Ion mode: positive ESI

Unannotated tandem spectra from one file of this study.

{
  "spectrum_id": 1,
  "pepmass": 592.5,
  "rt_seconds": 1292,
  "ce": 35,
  "peak_list": [[234.1, 13], [303.1, 6], [315.0, 13], [321.1, 25], [337.1, 5], [341.0, 9], [355.1, 22], [372.2, 8], [373.3, 7], [383.1, 6], [390.4, 11], [393.4, 8], [408.3, 57], [410.2, 15], [428.3, 23], [442.0, 6], [443.0, 17], [446.2, 12], [464.1, 27], [465.1, 35], [471.2, 5], [472.1, 6], [481.6, 7], [482.9, 14], [509.3, 6], [517.9, 12], [519.5, 20], [520.5, 6], [521.4, 8], [527.0, 7], [528.0, 7], [535.2, 5], [574.0, 20], [574.6, 94], [583.2, 100], [583.9, 67]]
}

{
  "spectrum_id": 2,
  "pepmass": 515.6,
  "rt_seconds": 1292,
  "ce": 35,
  "peak_list": [[158.1, 5], [175.0, 36], [208.1, 4], [214.1, 4], [224.2, 3], [225.0, 7], [242.1, 28], [257.1, 48], [258.3, 4], [271.2, 18], [274.2, 13], [278.2, 3], [306.2, 5], [323.2, 3], [324.3, 3], [341.2, 15], [365.0, 8], [367.4, 5], [368.2, 6], [382.3, 5], [385.3, 7], [387.2, 8], [399.3, 3], [402.2, 5], [435.5, 2], [441.1, 7], [445.4, 2], [451.1, 3], [453.3, 3], [455.2, 3], [470.2, 3], [471.0, 3], [473.2, 5], [497.4, 28], [498.4, 100], [499.4, 9]]
}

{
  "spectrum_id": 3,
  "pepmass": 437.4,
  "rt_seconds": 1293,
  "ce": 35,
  "peak_list": [[294.2, 2], [307.0, 2], [309.1, 22], [310.0, 2], [345.1, 100], [362.2, 1], [362.9, 3], [392.0, 2], [408.8, 3], [419.1, 1]]
}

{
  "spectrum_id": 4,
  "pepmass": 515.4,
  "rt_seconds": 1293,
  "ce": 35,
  "peak_list": [[155.9, 2], [158.0, 7], [175.1, 38], [208.1, 4], [214.0, 4], [225.1, 8], [242.0, 28], [257.1, 46], [271.1, 17], [274.1, 12], [278.1, 3], [306.2, 4], [323.3, 3], [324.3, 2], [325.2, 2], [341.2, 17], [348.8, 2], [364.9, 10], [367.2, 5], [368.3, 7], [370.3, 2], [382.4, 6], [385.1, 10], [386.9, 8], [399.2, 3], [402.3, 5], [441.0, 7], [445.2, 2], [446.5, 3], [450.9, 2], [455.1, 4], [469.8, 2], [470.6, 2], [473.4, 6], [497.4, 28], [498.4, 100]]
}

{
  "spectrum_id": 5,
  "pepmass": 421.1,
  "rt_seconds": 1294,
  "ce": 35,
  "peak_list": [[207.9, 13], [208.9, 16], [257.1, 12], [284.0, 17], [288.8, 19], [292.3, 16], [293.2, 17], [302.0, 17], [307.1, 97], [327.9, 14], [328.9, 38], [330.4, 41], [331.1, 73], [344.8, 53], [346.0, 22], [347.0, 40], [349.1, 22], [352.7, 24], [356.8, 22], [357.9, 32], [361.4, 17], [364.2, 16], [364.9, 19], [376.5, 15], [377.3, 23], [378.5, 36], [385.8, 13], [392.8, 40], [394.4, 21], [401.6, 12], [402.4, 46], [403.2, 72], [404.1, 15], [411.6, 100], [412.6, 30], [420.9, 26]]
}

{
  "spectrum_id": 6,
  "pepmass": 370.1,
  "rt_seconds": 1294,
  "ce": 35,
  "peak_list": [[184.0, 3], [220.9, 5], [240.1, 2], [241.0, 4], [242.0, 10], [243.1, 67], [244.0, 2], [258.3, 3], [259.2, 3], [260.6, 21], [261.7, 4], [295.1, 3], [296.0, 6], [296.8, 6], [307.0, 100], [309.8, 4], [311.9, 3], [313.0, 3], [313.9, 9], [314.9, 16], [316.8, 5], [323.0, 2], [324.9, 13], [326.1, 5], [327.0, 5], [331.5, 2], [332.2, 4], [335.1, 3], [341.4, 5], [342.7, 8], [351.9, 40], [353.0, 8], [356.8, 2], [361.0, 6], [363.6, 9], [369.9, 10]]
}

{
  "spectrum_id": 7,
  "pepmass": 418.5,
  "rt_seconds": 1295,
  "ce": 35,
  "peak_list": [[174.9, 25], [206.8, 25], [214.7, 19], [233.0, 31], [262.1, 66], [289.0, 50], [290.0, 58], [291.0, 61], [300.0, 27], [304.9, 28], [307.2, 30], [326.8, 19], [329.0, 33], [332.0, 20], [343.8, 31], [344.9, 65], [346.1, 28], [347.0, 20], [351.0, 28], [353.1, 23], [353.9, 32], [355.0, 36], [356.0, 22], [358.3, 47], [359.3, 23], [362.2, 32], [363.1, 40], [373.0, 62], [376.2, 23], [390.9, 29], [400.3, 100], [401.2, 37], [406.5, 26], [409.2, 52], [410.0, 20], [412.3, 19]]
}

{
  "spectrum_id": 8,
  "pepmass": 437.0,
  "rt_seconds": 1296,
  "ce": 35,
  "peak_list": [[294.2, 2], [307.1, 2], [309.0, 23], [345.0, 100], [362.2, 1], [362.8, 3], [391.0, 1], [408.5, 2]]
}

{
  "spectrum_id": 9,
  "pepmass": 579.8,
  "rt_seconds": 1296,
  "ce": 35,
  "peak_list": [[299.4, 25], [307.2, 19], [308.2, 28], [309.1, 24], [310.2, 22], [311.1, 47], [394.2, 12], [429.0, 23], [430.0, 34], [434.9, 34], [446.7, 12], [447.3, 19], [448.1, 15], [451.2, 66], [452.3, 72], [465.1, 16], [469.9, 16], [486.9, 21], [493.8, 13], [505.0, 47], [505.9, 23], [507.1, 14], [515.2, 22], [516.1, 35], [517.0, 18], [519.0, 20], [521.5, 20], [523.1, 15], [536.1, 13], [537.0, 15], [559.5, 42], [561.4, 100], [562.3, 92], [563.1, 15], [570.3, 51], [571.2, 46]]
}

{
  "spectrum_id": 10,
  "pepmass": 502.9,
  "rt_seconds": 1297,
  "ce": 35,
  "peak_list": [[268.1, 6], [269.1, 12], [306.9, 65], [318.0, 9], [329.0, 6], [344.9, 6], [352.7, 15], [354.9, 39], [356.1, 8], [373.0, 100], [374.3, 16], [375.0, 39], [381.9, 8], [390.2, 10], [390.9, 10], [392.9, 46], [411.0, 6], [415.4, 11], [428.1, 21], [429.0, 51], [430.0, 6], [434.9, 9], [438.6, 11], [439.3, 10], [443.2, 6], [445.1, 6], [457.1, 6], [458.9, 7], [474.9, 6], [483.2, 6], [484.4, 30], [485.2, 26], [486.2, 8], [493.4, 11], [494.2, 12], [502.9, 11]]
}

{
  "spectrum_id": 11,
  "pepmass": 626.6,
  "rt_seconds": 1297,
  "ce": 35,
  "peak_list": [[427.4, 11], [476.1, 28], [477.0, 26], [480.4, 17], [486.2, 12], [492.6, 11], [496.9, 13], [498.1, 63], [498.9, 98], [503.8, 11], [516.6, 16], [518.8, 13], [533.0, 21], [534.9, 22], [539.7, 13], [540.8, 13], [544.8, 14], [551.9, 36], [553.3, 54], [554.0, 98], [559.0, 42], [562.2, 49], [563.1, 21], [564.0, 14], [566.2, 14], [567.1, 15], [569.2, 10], [570.6, 19], [585.5, 12], [606.3, 14], [608.1, 32], [609.2, 87], [610.6, 11], [616.9, 30], [617.8, 100], [626.9, 18]]
}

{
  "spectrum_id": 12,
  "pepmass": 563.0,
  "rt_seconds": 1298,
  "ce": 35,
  "peak_list": [[412.8, 1], [435.1, 3], [480.4, 1], [489.4, 2], [490.1, 3], [498.4, 2], [499.0, 1], [544.9, 13], [545.6, 6], [553.8, 100], [554.5, 17]]
}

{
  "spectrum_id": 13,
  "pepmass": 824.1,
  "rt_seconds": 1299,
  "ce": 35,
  "peak_list": [[554.3, 7], [555.3, 14], [565.8, 8], [582.2, 7], [592.6, 7], [627.9, 15], [636.0, 7], [637.9, 13], [638.8, 74], [655.6, 34], [656.5, 23], [657.6, 11], [659.7, 9], [668.2, 7], [673.5, 20], [674.2, 10], [685.0, 7], [695.6, 97], [696.6, 7], [703.8, 11], [712.7, 11], [713.7, 11], [721.4, 6], [731.8, 10], [747.9, 11], [748.9, 13], [749.7, 100], [750.6, 8], [759.9, 37], [760.8, 10], [763.9, 12], [769.0, 7], [804.0, 8], [805.2, 14], [806.2, 17], [807.2, 19]]
}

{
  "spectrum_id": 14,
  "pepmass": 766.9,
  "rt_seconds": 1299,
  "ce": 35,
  "peak_list": [[472.8, 4], [498.9, 4], [557.0, 4], [573.1, 4], [593.7, 8], [600.9, 46], [603.1, 7], [616.6, 8], [617.3, 21], [621.1, 4], [634.3, 5], [638.8, 100], [639.6, 4], [644.9, 4], [645.8, 4], [649.1, 5], [650.4, 5], [653.2, 6], [656.4, 6], [662.2, 4], [674.8, 5], [691.3, 6], [692.5, 10], [697.9, 7], [698.6, 7], [703.0, 11], [703.8, 9], [706.2, 8], [707.2, 6], [710.3, 5], [711.6, 5], [722.8, 4], [748.7, 36], [749.9, 6], [759.3, 7], [766.7, 9]]
}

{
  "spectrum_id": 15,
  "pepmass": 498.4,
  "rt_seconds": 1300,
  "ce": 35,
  "peak_list": [[204.9, 1], [313.1, 2], [314.0, 1], [348.0, 2], [349.1, 2], [369.3, 1], [370.1, 5], [371.0, 4], [388.1, 1], [388.8, 2], [412.9, 1], [423.7, 2], [424.7, 1], [434.2, 2], [435.2, 3], [436.0, 3], [439.9, 1], [453.5, 2], [454.7, 1], [480.3, 5], [481.1, 3], [489.0, 4], [489.7, 100], [490.5, 11]]
}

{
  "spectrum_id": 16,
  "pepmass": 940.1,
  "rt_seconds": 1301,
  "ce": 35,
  "peak_list": [[553.5, 10], [600.0, 24], [624.0, 10], [631.0, 11], [639.1, 11], [640.5, 10], [646.6, 10], [663.8, 24], [684.1, 9], [727.1, 9], [729.1, 8], [753.6, 21], [762.7, 8], [765.1, 25], [772.3, 17], [789.9, 67], [808.8, 8], [811.9, 100], [830.3, 8], [841.8, 8], [847.6, 15], [860.3, 13], [862.6, 37], [865.5, 57], [867.0, 20], [880.3, 18], [882.1, 10], [895.9, 36], [898.8, 10], [913.7, 7], [920.6, 14], [921.7, 15], [923.3, 7], [925.7, 26], [930.9, 8], [940.2, 11]]
}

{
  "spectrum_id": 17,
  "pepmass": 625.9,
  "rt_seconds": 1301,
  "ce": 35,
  "peak_list": [[345.1, 18], [346.4, 21], [427.5, 10], [439.5, 10], [475.6, 32], [492.9, 11], [497.0, 43], [498.1, 38], [532.6, 12], [539.7, 11], [542.6, 10], [544.9, 10], [550.0, 9], [551.0, 20], [552.3, 13], [552.9, 21], [553.7, 19], [556.8, 19], [561.2, 22], [562.3, 48], [563.2, 20], [566.3, 21], [569.0, 11], [570.0, 16], [580.6, 13], [581.4, 13], [584.5, 9], [585.4, 12], [599.1, 15], [607.4, 60], [608.5, 100], [609.7, 47], [616.3, 24], [617.0, 15], [617.7, 27], [625.7, 16]]
}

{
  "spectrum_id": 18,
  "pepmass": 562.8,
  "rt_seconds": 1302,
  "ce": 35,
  "peak_list": [[413.1, 1], [434.3, 1], [435.1, 2], [449.0, 2], [471.5, 1], [480.6, 3], [489.8, 3], [498.5, 2], [545.1, 23], [553.8, 100], [554.5, 13]]
}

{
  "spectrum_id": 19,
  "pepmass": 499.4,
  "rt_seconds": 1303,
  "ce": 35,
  "peak_list": [[204.9, 2], [288.9, 2], [313.9, 6], [314.9, 4], [331.2, 3], [331.9, 2], [332.7, 2], [348.9, 6], [350.0, 2], [366.5, 1], [370.9, 16], [372.0, 4], [388.5, 8], [389.8, 2], [393.2, 1], [406.2, 2], [407.1, 2], [413.8, 1], [423.1, 1], [424.4, 2], [425.1, 8], [426.0, 1], [427.0, 2], [431.1, 1], [435.1, 4], [435.8, 11], [438.9, 3], [439.7, 2], [441.1, 2], [442.5, 2], [443.6, 2], [453.9, 3], [481.1, 9], [482.0, 4], [489.8, 66], [490.6, 100]]
}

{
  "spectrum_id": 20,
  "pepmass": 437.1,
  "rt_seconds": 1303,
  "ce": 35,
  "peak_list": [[294.2, 1], [307.1, 2], [309.0, 23], [345.0, 100], [362.2, 1], [363.0, 3], [408.6, 2], [419.1, 1]]
}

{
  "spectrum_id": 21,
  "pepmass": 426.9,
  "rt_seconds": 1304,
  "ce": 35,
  "peak_list": [[186.9, 3], [214.9, 52], [232.6, 13], [240.9, 100], [241.9, 6], [258.9, 20], [297.0, 7], [297.9, 24], [299.0, 20], [306.9, 21], [308.1, 5], [315.6, 7], [316.8, 5], [317.9, 3], [340.7, 3], [344.9, 52], [351.1, 3], [352.1, 6], [352.9, 4], [358.9, 4], [362.9, 5], [366.2, 3], [369.0, 4], [370.9, 6], [382.3, 15], [383.2, 3], [388.1, 3], [398.8, 3], [405.9, 4], [408.2, 11], [409.1, 10], [410.1, 6], [417.3, 5], [418.9, 3], [424.0, 3], [426.9, 3]]
}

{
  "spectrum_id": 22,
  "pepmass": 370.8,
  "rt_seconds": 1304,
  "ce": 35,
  "peak_list": [[221.0, 5], [240.9, 3], [242.8, 100], [257.0, 4], [259.9, 4], [260.7, 30], [268.7, 10], [284.0, 4], [296.1, 6], [296.9, 14], [298.0, 3], [302.9, 4], [306.9, 42], [308.0, 7], [311.0, 19], [314.0, 7], [315.0, 6], [316.9, 3], [319.9, 3], [325.2, 4], [326.2, 6], [327.0, 4], [328.0, 4], [329.0, 3], [331.1, 4], [332.9, 3], [335.2, 4], [343.0, 6], [352.2, 6], [353.2, 8], [354.0, 10], [355.1, 4], [360.8, 4], [362.0, 4], [369.2, 6], [371.0, 11]]
}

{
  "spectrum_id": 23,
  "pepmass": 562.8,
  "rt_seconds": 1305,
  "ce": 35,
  "peak_list": [[413.2, 2], [434.2, 1], [435.1, 2], [449.1, 1], [480.6, 2], [489.7, 3], [498.6, 2], [544.9, 13], [545.5, 5], [553.2, 2], [553.9, 100]]
}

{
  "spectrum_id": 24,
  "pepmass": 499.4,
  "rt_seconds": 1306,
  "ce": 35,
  "peak_list": [[204.8, 2], [313.8, 4], [314.8, 2], [331.8, 3], [348.9, 6], [350.0, 3], [365.8, 1], [370.9, 14], [372.0, 3], [379.0, 1], [385.5, 3], [388.7, 8], [389.7, 2], [406.8, 2], [424.9, 10], [425.9, 2], [426.9, 2], [427.9, 2], [431.0, 3], [435.2, 5], [435.9, 5], [438.9, 3], [439.9, 2], [441.3, 3], [442.4, 3], [443.4, 2], [453.5, 3], [454.2, 1], [454.9, 1], [456.2, 3], [479.1, 2], [481.1, 13], [482.1, 4], [484.1, 2], [489.9, 41], [490.6, 100]]
}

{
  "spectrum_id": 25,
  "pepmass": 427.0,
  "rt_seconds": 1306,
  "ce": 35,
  "peak_list": [[214.8, 90], [232.5, 32], [241.0, 6], [242.0, 8], [250.7, 4], [277.1, 5], [297.0, 15], [298.1, 4], [299.1, 33], [307.1, 33], [308.0, 7], [316.9, 10], [318.0, 6], [319.2, 4], [337.1, 4], [345.2, 100], [353.0, 11], [359.0, 8], [362.8, 5], [367.0, 4], [367.9, 4], [369.0, 5], [370.2, 6], [370.9, 13], [382.3, 20], [388.0, 4], [388.9, 5], [398.7, 4], [406.3, 5], [408.2, 18], [409.0, 27], [409.9, 14], [417.2, 4], [417.9, 9], [418.6, 4], [426.8, 10]]
}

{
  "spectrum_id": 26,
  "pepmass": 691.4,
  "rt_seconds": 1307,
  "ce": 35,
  "peak_list": [[363.3, 33], [374.8, 16], [478.9, 19], [502.0, 17], [519.5, 14], [541.0, 61], [551.5, 16], [562.9, 94], [563.9, 36], [564.6, 17], [566.3, 19], [579.7, 14], [580.7, 20], [598.2, 21], [599.1, 26], [599.9, 27], [600.7, 15], [605.0, 20], [610.8, 13], [615.8, 32], [616.8, 84], [617.7, 38], [618.8, 16], [620.0, 13], [626.4, 20], [627.0, 42], [627.8, 17], [631.3, 20], [634.8, 14], [646.8, 44], [648.5, 23], [672.4, 53], [673.3, 80], [674.1, 58], [681.7, 100], [682.9, 16]]
}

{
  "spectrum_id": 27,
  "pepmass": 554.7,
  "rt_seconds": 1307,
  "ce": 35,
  "peak_list": [[227.1, 5], [325.1, 3], [340.4, 6], [355.2, 4], [369.2, 3], [404.4, 9], [405.1, 8], [413.3, 20], [414.1, 15], [426.3, 12], [427.0, 7], [435.2, 2], [440.0, 3], [440.8, 2], [449.0, 5], [464.3, 2], [471.5, 10], [472.6, 4], [479.2, 2], [479.9, 5], [481.0, 6], [482.0, 2], [486.8, 3], [490.1, 12], [491.1, 6], [494.2, 8], [498.8, 4], [509.0, 2], [534.3, 2], [535.9, 6], [536.6, 9], [537.4, 5], [539.6, 3], [545.3, 100], [546.5, 2], [554.8, 2]]
}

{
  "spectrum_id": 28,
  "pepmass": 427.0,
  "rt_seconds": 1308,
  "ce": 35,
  "peak_list": [[215.0, 71], [232.8, 19], [240.9, 16], [242.0, 5], [297.0, 16], [298.0, 10], [299.1, 20], [307.1, 39], [308.0, 9], [313.3, 7], [316.0, 6], [316.7, 8], [336.3, 5], [345.0, 100], [352.1, 9], [352.9, 7], [355.0, 4], [359.0, 9], [363.0, 14], [366.3, 6], [370.9, 11], [373.1, 6], [382.4, 23], [383.1, 7], [384.3, 5], [388.1, 6], [388.8, 5], [398.9, 7], [406.2, 12], [408.3, 32], [409.0, 28], [410.1, 10], [416.5, 4], [417.3, 7], [418.7, 4], [426.9, 15]]
}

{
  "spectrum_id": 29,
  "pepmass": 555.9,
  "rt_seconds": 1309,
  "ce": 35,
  "peak_list": [[325.1, 13], [345.1, 13], [370.9, 100], [388.5, 35], [405.9, 10], [406.8, 13], [424.6, 12], [427.1, 34], [428.0, 36], [435.1, 9], [441.1, 8], [445.9, 15], [446.9, 15], [464.2, 8], [469.7, 10], [470.7, 13], [480.9, 23], [481.8, 37], [488.2, 7], [491.5, 17], [492.2, 14], [493.2, 13], [495.2, 17], [498.8, 10], [500.5, 10], [511.0, 29], [512.0, 7], [513.0, 10], [515.3, 9], [536.0, 10], [537.2, 37], [538.2, 34], [541.0, 7], [546.5, 73], [547.4, 10], [555.8, 7]]
}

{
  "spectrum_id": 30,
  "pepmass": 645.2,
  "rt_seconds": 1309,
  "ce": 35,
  "peak_list": [[460.4, 3], [471.4, 3], [489.3, 28], [494.9, 15], [513.9, 4], [517.0, 32], [517.8, 41], [531.0, 3], [535.1, 11], [535.7, 8], [553.0, 5], [553.8, 4], [555.2, 4], [559.7, 5], [570.1, 4], [570.9, 16], [572.5, 23], [573.1, 8], [577.2, 4], [578.6, 3], [581.0, 13], [581.7, 13], [582.9, 7], [584.6, 7], [585.5, 17], [587.5, 4], [588.8, 3], [600.5, 3], [603.0, 4], [604.5, 4], [626.2, 4], [627.4, 100], [628.4, 5], [631.2, 3], [635.6, 8], [636.7, 44]]
}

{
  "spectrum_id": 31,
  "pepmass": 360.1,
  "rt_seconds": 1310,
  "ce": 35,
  "peak_list": [[167.9, 11], [174.7, 16], [192.8, 11], [230.1, 11], [232.0, 38], [232.9, 56], [240.9, 17], [250.5, 47], [268.1, 10], [268.8, 24], [270.3, 12], [286.1, 21], [287.0, 20], [291.6, 10], [296.0, 100], [300.1, 12], [301.0, 10], [301.9, 21], [303.9, 19], [304.8, 43], [305.9, 13], [314.8, 24], [316.3, 44], [317.3, 14], [319.4, 11], [324.9, 31], [331.6, 15], [333.1, 27], [334.0, 10], [342.0, 57], [343.1, 70], [344.8, 15], [345.9, 15], [350.5, 16], [351.4, 56], [359.8, 35]]
}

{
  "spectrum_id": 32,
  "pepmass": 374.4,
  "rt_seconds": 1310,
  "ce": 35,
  "peak_list": [[224.0, 3], [243.0, 8], [244.0, 22], [244.9, 3], [246.0, 3], [247.0, 5], [249.0, 2], [261.7, 9], [263.8, 2], [264.9, 2], [270.1, 2], [282.9, 2], [289.1, 3], [297.9, 3], [299.4, 2], [300.1, 5], [301.1, 3], [307.1, 50], [309.8, 2], [311.0, 17], [314.9, 4], [316.9, 4], [317.8, 2], [318.8, 2], [329.0, 100], [329.8, 2], [331.1, 7], [335.2, 2], [345.8, 10], [346.9, 15], [356.1, 4], [357.0, 4], [358.9, 2], [359.9, 2], [365.0, 4], [366.0, 4]]
}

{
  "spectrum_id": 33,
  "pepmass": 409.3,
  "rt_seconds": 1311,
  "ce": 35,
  "peak_list": [[147.1, 8], [207.8, 10], [224.9, 6], [241.8, 5], [243.0, 5], [260.0, 7], [276.3, 5], [277.8, 6], [281.0, 8], [282.0, 7], [288.9, 4], [294.2, 85], [298.9, 9], [299.9, 9], [335.0, 8], [345.3, 22], [346.1, 14], [347.2, 5], [349.0, 10], [350.0, 7], [351.1, 9], [351.9, 100], [352.8, 10], [353.8, 6], [364.9, 5], [368.9, 6], [370.8, 6], [381.0, 6], [390.3, 8], [391.3, 27], [392.1, 17], [394.3, 7], [399.5, 4], [400.3, 9], [401.3, 5], [409.0, 9]]
}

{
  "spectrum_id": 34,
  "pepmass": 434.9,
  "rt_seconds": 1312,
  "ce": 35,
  "peak_list": [[307.1, 100], [308.9, 1], [360.9, 2], [378.7, 2]]
}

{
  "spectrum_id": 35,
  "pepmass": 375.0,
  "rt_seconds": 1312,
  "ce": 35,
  "peak_list": [[224.0, 24], [238.0, 6], [240.0, 12], [241.9, 14], [242.8, 5], [245.0, 5], [246.7, 6], [248.9, 14], [252.0, 3], [256.0, 4], [264.9, 4], [269.9, 19], [282.8, 10], [285.1, 3], [288.9, 2], [289.9, 2], [300.1, 3], [301.0, 8], [307.1, 100], [311.0, 85], [312.1, 3], [315.3, 3], [317.7, 2], [318.9, 3], [328.3, 2], [328.9, 12], [331.0, 9], [339.0, 3], [346.8, 14], [357.1, 7], [357.9, 4], [359.7, 2], [363.4, 5], [365.3, 5], [366.2, 5], [374.8, 6]]
}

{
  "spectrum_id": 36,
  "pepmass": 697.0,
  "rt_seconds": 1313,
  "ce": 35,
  "peak_list": [[428.3, 22], [500.6, 22], [530.1, 17], [531.3, 37], [533.2, 17], [542.2, 17], [546.8, 83], [564.2, 17], [569.0, 77], [576.1, 28], [579.1, 18], [587.0, 30], [604.9, 30], [612.0, 17], [617.6, 16], [620.7, 17], [621.6, 19], [622.8, 28], [623.6, 47], [624.8, 52], [632.7, 48], [633.6, 23], [634.2, 46], [636.7, 31], [638.9, 20], [640.3, 22], [652.0, 29], [652.8, 42], [654.0, 25], [668.5, 20], [669.1, 16], [678.6, 100], [679.6, 45], [680.3, 15], [687.3, 41], [688.4, 20]]
}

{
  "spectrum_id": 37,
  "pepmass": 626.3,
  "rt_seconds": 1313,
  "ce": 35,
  "peak_list": [[265.0, 8], [332.4, 7], [344.5, 14], [345.4, 15], [346.4, 9], [404.2, 6], [433.2, 8], [450.4, 6], [475.9, 18], [476.6, 7], [492.6, 7], [497.5, 8], [498.1, 15], [499.0, 14], [516.0, 7], [533.1, 6], [535.0, 8], [551.2, 8], [552.1, 8], [553.8, 56], [555.1, 7], [558.0, 12], [559.0, 10], [562.2, 41], [563.1, 24], [570.7, 12], [572.6, 6], [581.1, 11], [582.6, 7], [583.6, 8], [607.7, 79], [608.4, 100], [609.4, 35], [612.0, 9], [616.9, 17], [617.8, 25]]
}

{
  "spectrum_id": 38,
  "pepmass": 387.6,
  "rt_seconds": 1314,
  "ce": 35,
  "peak_list": [[242.8, 74], [244.0, 12], [257.0, 100], [258.0, 38], [259.0, 28], [260.0, 31], [273.7, 10], [274.7, 37], [275.7, 10], [277.9, 26], [302.9, 14], [305.0, 11], [312.0, 15], [313.0, 25], [313.9, 24], [315.0, 10], [323.1, 49], [325.1, 29], [327.2, 13], [327.9, 11], [329.1, 42], [329.9, 13], [331.1, 21], [332.0, 20], [342.1, 25], [343.0, 28], [344.9, 16], [346.0, 12], [348.9, 12], [359.9, 28], [362.8, 15], [369.0, 52], [370.2, 22], [372.3, 12], [376.3, 11], [378.7, 17]]
}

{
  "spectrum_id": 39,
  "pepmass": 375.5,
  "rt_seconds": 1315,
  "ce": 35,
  "peak_list": [[224.0, 28], [226.0, 4], [238.1, 6], [240.0, 11], [241.9, 18], [244.9, 3], [246.9, 8], [248.0, 5], [248.9, 18], [252.0, 3], [253.0, 5], [255.9, 5], [264.9, 5], [269.9, 16], [283.0, 12], [284.1, 4], [284.9, 4], [300.2, 4], [301.0, 7], [307.0, 100], [308.0, 11], [310.9, 88], [311.9, 11], [315.1, 4], [317.0, 6], [319.9, 4], [328.9, 13], [330.1, 20], [331.0, 7], [331.9, 4], [346.8, 12], [347.9, 5], [357.0, 5], [357.9, 9], [366.1, 3], [367.0, 4]]
}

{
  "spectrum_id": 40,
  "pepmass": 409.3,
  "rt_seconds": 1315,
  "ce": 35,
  "peak_list": [[147.0, 9], [208.0, 10], [223.8, 11], [258.9, 10], [260.0, 12], [277.6, 12], [280.9, 22], [282.1, 10], [294.2, 100], [298.8, 17], [299.9, 10], [324.9, 9], [334.9, 23], [345.1, 25], [345.9, 29], [347.1, 11], [348.9, 20], [349.7, 14], [351.2, 17], [351.8, 98], [353.0, 15], [355.1, 10], [364.0, 14], [365.0, 15], [368.9, 9], [370.8, 19], [382.9, 12], [389.0, 10], [390.4, 13], [391.2, 27], [392.2, 35], [393.4, 8], [399.0, 13], [400.0, 17], [401.1, 13], [409.3, 16]]
}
